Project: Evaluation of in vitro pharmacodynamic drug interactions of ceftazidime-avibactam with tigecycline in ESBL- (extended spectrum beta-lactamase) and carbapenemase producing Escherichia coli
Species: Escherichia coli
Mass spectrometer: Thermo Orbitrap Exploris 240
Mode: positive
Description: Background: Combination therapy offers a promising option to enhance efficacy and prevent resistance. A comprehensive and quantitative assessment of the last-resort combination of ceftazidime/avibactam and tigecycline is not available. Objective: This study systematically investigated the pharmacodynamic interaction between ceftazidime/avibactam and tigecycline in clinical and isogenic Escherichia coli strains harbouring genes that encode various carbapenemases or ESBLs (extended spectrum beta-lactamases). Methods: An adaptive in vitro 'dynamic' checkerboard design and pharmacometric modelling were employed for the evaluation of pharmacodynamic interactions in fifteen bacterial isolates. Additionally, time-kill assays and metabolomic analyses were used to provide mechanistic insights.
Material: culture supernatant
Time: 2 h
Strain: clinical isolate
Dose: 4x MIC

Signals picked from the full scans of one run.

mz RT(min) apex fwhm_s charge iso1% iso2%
501.376 13.61 1.1e6 11 1 30 -
468.197 13.61 8.7e5 6 1 22 -
192.087 13.61 6.8e5 13 - - -
251.192 13.61 6.8e5 9 2 32 -
397.256 13.62 3.0e6 9 1 18 -
243.109 13.62 1.7e6 9 1 10 8
290.146 13.62 1.4e6 6 1 11 -
427.709 13.62 1.3e6 11 2 41 -
690.312 13.62 1.1e6 12 2 78 -
289.187 13.62 9.2e5 8 1 13 -
277.139 13.64 2.0e6 6 1 17 -
70.065 13.65 4.1e6 14 - - -
409.753 13.65 7.9e5 9 2 31 -
115.086 13.67 2.5e6 4 - - -
354.177 13.67 9.4e5 6 1 16 -
360.199 13.67 9.3e5 6 - - -
247.153 13.67 8.2e5 6 - - -
267.109 13.67 6.1e5 7 - - -
118.086 13.68 3.6e6 12 - - -
72.081 13.68 2.5e6 6 - - -
276.155 13.68 2.2e6 6 1 13 -
117.074 13.70 2.1e6 32 - - -
301.187 13.70 5.9e5 8 - - -
70.065 13.73 7.2e6 9 1 5 -
490.250 13.73 2.3e6 6 1 21 -
130.086 13.74 7.0e6 6 - - -
262.140 13.76 3.1e6 6 1 12 -
129.102 13.77 4.2e6 11 - - -
118.086 13.77 3.5e6 5 - - -
301.223 13.77 2.5e6 16 1 15 -
104.071 13.77 1.2e6 8 - - -
240.171 13.77 7.8e5 8 1 14 -
258.194 13.77 7.3e5 9 1 15 -
150.058 13.79 2.9e6 25 - - -
588.407 13.81 3.2e6 8 1 28 5
294.707 13.81 2.8e6 8 2 28 -
90.055 13.81 2.8e6 6 - - -
104.071 13.81 1.7e6 75 - - -
86.096 13.82 4.4e6 18 - - -
439.195 13.82 7.1e5 7 2 32 -
118.086 13.84 3.5e6 20 - - -
90.055 13.84 3.1e6 14 - - -
120.065 13.84 2.5e6 19 - - -
526.298 13.84 7.4e5 7 1 26 -
450.712 13.84 7.3e5 7 2 41 -
266.166 13.84 7.0e5 8 2 28 -
243.109 13.85 2.2e6 7 1 12 -
577.775 13.85 8.7e5 11 - - -
425.262 13.90 4.3e6 10 1 20 -
213.135 13.90 1.4e6 11 2 17 -
277.164 13.90 1.1e6 10 1 10 -
512.282 13.90 8.4e5 14 1 24 -
425.214 13.90 7.9e5 7 1 18 -
390.209 13.90 7.5e5 6 - - -
72.081 13.91 2.5e6 12 - - -
200.139 13.91 2.1e6 8 1 10 -
219.147 13.91 1.0e6 14 - - -
467.706 13.91 9.6e5 7 2 38 -
218.143 13.91 7.5e5 13 - - -
436.199 13.91 6.0e5 8 2 40 -
499.736 13.91 5.9e5 9 2 48 -
690.312 13.93 2.8e6 13 1 30 5
240.132 13.93 6.2e5 11 - - -
90.055 13.94 3.0e6 17 - - -
360.199 13.94 1.3e6 6 1 17 -
479.222 13.94 5.8e5 10 2 56 -
690.813 13.97 2.2e6 12 1 11 -
84.081 13.97 1.8e6 17 - - -
70.065 14.01 3.8e6 11 - - -
201.123 14.01 2.6e6 6 1 11 -
218.144 14.04 5.9e5 7 - - -
294.148 14.05 4.7e6 9 1 11 4
577.282 14.07 6.9e5 7 - - -
72.081 14.08 2.6e6 12 - - -
115.086 14.08 6.8e5 92 - - -
334.161 14.10 8.8e5 6 1 17 -
606.820 14.10 5.8e5 13 2 68 -
88.039 14.11 4.1e6 9 1 4 -
371.025 14.11 1.3e6 7 1 9 -
230.150 14.11 7.6e5 13 1 12 -
489.241 14.11 6.3e5 6 - - -
289.162 14.11 6.0e5 5 - - -
86.096 14.13 4.2e6 11 - - -
393.199 14.13 7.5e5 7 2 48 -
118.086 14.14 3.4e6 5 - - -
269.150 14.14 7.1e5 25 - - -
290.146 14.14 6.6e5 6 - - -
405.198 14.14 6.1e5 6 1 18 -
405.209 14.16 9.6e5 6 1 19 -
503.319 14.16 9.5e5 7 1 25 -
252.163 14.16 8.0e5 6 2 26 -
256.645 14.17 7.7e5 9 2 16 -
72.081 14.19 2.3e6 6 - - -
361.183 14.20 3.7e6 6 1 13 -
275.171 14.20 1.0e6 7 1 13 -
303.177 14.20 8.0e5 8 1 18 -
425.214 14.22 3.0e6 6 1 22 -
718.865 14.22 2.1e6 15 1 31 -
333.140 14.22 1.5e6 7 1 16 -
262.151 14.24 5.9e6 6 1 9 -
